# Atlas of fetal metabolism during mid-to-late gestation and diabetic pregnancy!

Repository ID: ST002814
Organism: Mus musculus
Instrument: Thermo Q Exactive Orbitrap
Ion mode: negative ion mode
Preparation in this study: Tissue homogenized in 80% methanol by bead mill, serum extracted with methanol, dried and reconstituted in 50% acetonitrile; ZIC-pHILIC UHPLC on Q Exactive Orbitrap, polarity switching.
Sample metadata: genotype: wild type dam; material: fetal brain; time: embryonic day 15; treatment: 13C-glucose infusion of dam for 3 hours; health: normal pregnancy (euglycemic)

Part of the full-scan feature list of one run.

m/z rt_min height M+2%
579.9892 12.61 2.0e4 -
745.0254 12.61 1.3e4 -
364.0132 12.67 4.9e4 -
461.9882 12.67 4.0e4 -
380.0000 12.67 3.6e4 -
320.1154 12.67 2.9e4 -
557.9762 12.67 2.5e4 -
523.9938 12.67 2.1e4 -
91.2426 12.67 1.4e4 -
386.0072 12.72 7.2e4 -
379.9885 12.72 2.0e4 -
291.0548 12.72 1.9e4 -
272.8827 12.77 2.3e5 -
170.9957 12.77 1.4e5 -
273.8826 12.77 5.1e4 -
516.1548 12.77 3.8e4 -
184.9519 12.77 3.4e4 -
313.1849 12.77 2.5e4 -
385.9946 12.77 2.3e4 -
243.0805 12.77 1.4e4 -
270.8879 12.77 1.2e4 -
195.9047 12.83 2.3e5 -
94.9916 12.83 1.6e5 -
192.9104 12.83 7.0e4 -
196.9021 12.83 6.1e4 -
290.8933 12.83 4.5e4 -
336.8976 12.83 4.1e4 -
494.1726 12.83 3.3e4 -
112.9359 12.83 3.2e4 -
350.8596 12.83 2.8e4 -
274.8802 12.83 2.0e4 -
241.0590 12.83 1.9e4 -
241.0854 12.83 1.6e4 -
116.9137 12.83 1.2e4 -
175.1081 12.83 1.2e4 -
182.9907 12.88 1.2e5 -
319.0626 12.88 1.2e5 -
184.9878 12.88 4.0e4 -
341.1909 12.88 3.6e4 -
124.0060 12.88 3.4e4 -
